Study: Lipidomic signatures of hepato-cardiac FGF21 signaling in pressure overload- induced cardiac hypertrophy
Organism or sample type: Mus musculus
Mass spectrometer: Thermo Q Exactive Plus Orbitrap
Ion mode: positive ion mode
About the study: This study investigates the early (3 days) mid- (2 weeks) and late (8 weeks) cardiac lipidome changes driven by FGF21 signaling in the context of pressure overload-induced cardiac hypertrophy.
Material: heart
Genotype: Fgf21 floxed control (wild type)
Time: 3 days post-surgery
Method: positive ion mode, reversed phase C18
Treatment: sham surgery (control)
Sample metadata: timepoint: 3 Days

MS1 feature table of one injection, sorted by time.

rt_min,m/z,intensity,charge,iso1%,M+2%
15.98,420.2953,2.6e5,-,-,-
15.98,1084.8660,2.5e5,-,-,-
15.98,394.2796,2.1e5,-,-,-
15.98,722.5271,2.0e5,-,-,-
15.98,408.2953,1.8e5,-,-,-
15.98,787.6695,1.4e5,-,-,-
16.02,966.8219,1.6e6,1,76,-
16.02,981.7866,1.3e6,1,72,-
16.02,994.8495,1.2e6,-,-,-
16.02,1022.8730,6.0e5,1,66,-
16.02,1048.8913,4.2e5,-,-,-
16.02,929.7305,3.9e5,-,-,-
16.02,1027.8234,3.5e5,-,-,-
16.02,945.7300,3.2e5,-,-,-
16.02,360.2381,3.2e5,-,-,-
16.02,434.3110,2.5e5,-,-,-
16.02,537.5349,2.3e5,-,-,-
16.02,981.7593,2.1e5,-,-,-
16.02,474.3061,2.0e5,-,-,-
16.02,356.2430,1.4e5,-,-,-
16.02,458.3477,1.3e5,-,-,-
16.05,988.8317,1.4e6,-,-,-
16.05,838.7857,1.3e6,-,-,-
16.05,561.5237,7.7e5,-,-,-
16.05,948.8419,6.1e5,-,-,-
16.05,213.1902,2.2e5,-,-,-
16.05,1014.8466,1.8e5,-,-,-
16.09,1052.8621,1.1e6,1,67,-
16.09,474.2849,2.7e5,-,-,-
16.09,422.2743,2.2e5,-,-,-
16.09,432.2587,1.9e5,-,-,-
16.09,184.1805,1.2e5,-,-,-
16.12,984.8671,1.7e6,1,78,31
16.12,998.8730,1.5e6,-,-,-
16.12,551.5030,1.5e6,-,-,-
16.12,578.5218,1.3e6,-,-,-
16.12,883.7746,1.2e6,-,-,-
16.12,473.2638,4.7e5,-,-,-
16.12,228.1045,3.3e5,-,-,-
16.12,390.2482,3.2e5,-,-,-
16.12,229.2270,3.2e5,-,-,-
16.12,396.3316,2.9e5,-,-,-
16.12,313.2730,2.5e5,-,-,-
16.12,334.1851,2.4e5,-,-,-
16.12,332.2062,1.9e5,-,-,-
16.12,366.2481,1.8e5,-,-,-
16.12,222.1487,1.7e5,-,-,-
16.12,378.2114,1.6e5,-,-,-
16.12,372.2372,1.5e5,-,-,-
16.12,436.2903,1.4e5,-,-,-
16.15,1010.8815,8.3e5,1,77,-
16.15,909.7851,7.8e5,-,-,-
16.15,1025.8938,4.0e5,-,-,-
16.15,1024.8904,3.5e5,-,-,-
16.15,460.2903,2.2e5,-,-,-
16.15,520.3481,2.0e5,-,-,-
16.19,1060.9261,1.3e6,-,-,-
16.19,1044.8952,8.6e5,-,-,-
16.19,448.2904,2.4e5,-,-,-
16.19,450.3061,2.2e5,-,-,-
16.22,1072.9258,7.0e5,1,73,-
16.22,984.8373,6.3e5,-,-,-
16.22,1007.8034,4.2e5,-,-,-
16.22,648.5067,1.7e5,-,-,-
16.26,1062.9407,1.8e6,1,79,-
16.26,932.8072,1.5e6,-,-,-
16.26,957.7870,1.4e6,1,67,-
16.26,983.8025,1.3e6,1,77,-
16.26,404.2640,3.3e5,-,-,-
16.26,430.3161,1.8e5,-,-,-
16.26,424.3630,1.7e5,-,-,-
16.26,386.2535,1.5e5,-,-,-
16.26,490.3011,1.1e5,-,-,-
16.29,1004.8370,1.1e6,-,-,-
16.29,1054.8787,8.0e5,1,71,-
16.29,960.8375,2.5e5,1,80,-
16.29,488.3218,1.6e5,-,-,-
16.29,478.3372,1.3e5,-,-,-
16.29,478.3011,1.1e5,-,-,-
16.33,990.8479,1.5e6,-,-,-
16.33,1016.8641,9.3e5,1,92,-
16.33,589.5552,2.6e5,-,-,-
16.33,1080.8932,1.9e5,-,-,-
16.36,881.7563,1.8e6,1,64,-
16.36,960.8679,1.4e6,1,72,-
16.36,908.8639,1.1e6,1,74,-
16.36,468.3896,2.1e5,-,-,-
16.36,416.2640,2.0e5,-,-,-
16.36,320.2064,1.9e5,-,-,-
16.36,352.3050,1.9e5,-,-,-
16.36,342.2270,1.7e5,-,-,-
16.36,565.5663,1.7e5,-,-,-
16.36,334.2211,1.6e5,-,-,-
16.36,182.1903,1.5e5,-,-,-
16.39,931.8191,1.8e6,-,-,-
16.39,986.8830,1.5e6,1,74,-
16.39,998.8827,1.3e6,-,-,-
16.39,970.8544,1.3e6,-,-,-
16.39,1000.8893,1.2e6,1,65,-
16.39,579.5345,1.0e6,-,-,-
16.39,575.5027,1.0e6,-,-,-
16.39,1012.8976,8.5e5,1,44,-
16.39,605.5506,8.2e5,1,44,-
16.39,179.1066,2.0e5,-,-,-
16.39,464.3221,1.9e5,-,-,-
16.39,506.3325,1.7e5,-,-,-
16.39,272.1853,1.4e5,-,-,-
16.39,394.3524,1.4e5,-,-,-
16.39,388.2323,1.2e5,-,-,-
16.39,176.1391,1.2e5,-,-,-
16.39,492.3166,1.2e5,-,-,-
16.43,1004.8382,1.8e6,1,73,-
16.43,959.8026,8.5e5,-,-,-
16.43,1009.8186,5.0e5,1,78,-
16.43,392.2639,2.0e5,-,-,-
16.43,458.3112,1.5e5,-,-,-
16.43,275.2771,1.1e5,-,-,-
16.43,492.3531,1.0e5,-,-,-
16.46,1074.9417,7.5e5,1,87,-
16.46,1088.9569,6.1e5,1,86,-
16.46,164.1433,1.6e5,-,-,-
16.46,372.2377,1.2e5,-,-,-
16.46,614.4836,1.0e5,-,-,-
16.50,891.8014,5.7e5,-,-,-
16.50,1056.8939,5.5e5,1,82,-
16.53,834.7919,1.8e6,-,-,-
16.53,1050.9404,1.5e6,1,73,-
16.53,886.8231,1.4e6,1,63,-
16.53,1076.9573,1.1e6,1,72,-
16.53,1064.9561,9.6e5,1,81,-
16.53,1090.9729,7.9e5,1,78,-
16.53,985.8183,4.8e5,1,72,-
16.53,1011.8344,4.4e5,1,74,-
16.53,344.2426,2.2e5,-,-,-
16.53,444.2954,1.7e5,-,-,-
16.53,1082.9098,1.4e5,1,73,-
16.57,1102.9725,3.5e5,1,84,-
16.57,246.2425,8.8e4,-,-,-
16.60,962.8530,1.8e6,1,68,-
16.60,446.2748,1.5e5,-,-,-
16.60,512.4160,1.3e5,-,-,-
16.60,414.3212,1.1e5,-,-,-
16.64,961.8182,1.5e6,-,-,-
16.64,935.8031,1.3e6,1,77,-
16.64,909.7879,1.3e6,-,-,-
16.64,603.5346,1.0e6,-,-,-
16.64,936.8941,9.9e5,1,65,-
16.64,920.8419,9.6e5,1,53,-
16.64,577.5187,9.0e5,1,49,-
16.64,988.8986,6.0e5,-,-,-
16.64,1014.9141,5.3e5,-,-,-
16.64,388.2690,3.9e5,-,-,-
16.64,418.2797,3.6e5,-,-,-
16.64,406.2796,3.4e5,-,-,-
16.64,402.2848,3.2e5,-,-,-
16.64,390.2846,2.4e5,-,-,-
16.64,348.2376,1.8e5,-,-,-
16.64,452.3944,1.1e5,-,-,-
16.67,912.8382,1.8e6,1,63,-
16.67,982.8539,1.5e6,-,-,-
16.67,1052.9559,1.1e6,1,76,-
16.67,1066.9722,9.5e5,1,79,-
16.67,987.8338,4.5e5,1,74,-
16.67,1058.9102,3.0e5,1,79,-
16.67,1116.9878,2.2e5,1,94,-
16.67,1037.8489,1.8e5,-,-,-
16.71,1048.9267,1.3e6,1,74,-
16.71,1050.9415,1.3e6,1,66,-
16.71,1022.9098,1.0e6,-,-,-
16.71,1076.9574,8.9e5,-,-,-
16.71,1090.9729,7.9e5,-,-,-
16.71,1064.9572,6.8e5,-,-,-
16.75,866.8173,6.8e5,-,-,-
16.75,708.5119,7.7e4,-,-,-
16.78,1078.9716,5.0e5,-,-,-
16.78,1092.9872,4.2e5,1,79,-
16.78,1104.9888,2.7e5,-,-,-
16.78,1013.8491,1.7e5,-,-,-
16.78,1039.8653,1.1e5,-,-,-
16.78,168.1574,7.3e4,-,-,-
16.82,914.8540,7.8e5,1,60,-
16.82,990.8847,6.5e5,1,83,-
16.82,652.6719,1.4e5,-,-,-
16.82,760.5859,7.7e4,-,-,-
16.88,1054.9730,1.7e6,1,78,-
16.88,990.9415,1.5e6,1,67,-
16.88,1068.9887,1.5e6,1,72,32
16.88,959.8623,1.4e6,-,-,-
16.88,933.8473,1.2e6,-,-,-
16.88,907.8315,1.0e6,-,-,-
16.88,922.8802,9.9e5,-,-,-
16.88,963.8349,9.4e5,1,72,-
16.88,937.8196,7.1e5,1,66,-
16.88,909.8617,6.6e5,-,-,-
16.88,989.8505,5.9e5,1,74,-
16.91,1010.9098,1.6e6,1,67,-
16.91,966.8842,1.3e6,1,74,-
16.91,1060.9265,5.9e5,1,77,-
16.91,1008.9302,2.9e5,1,72,-
16.91,1050.9777,2.4e5,-,-,-
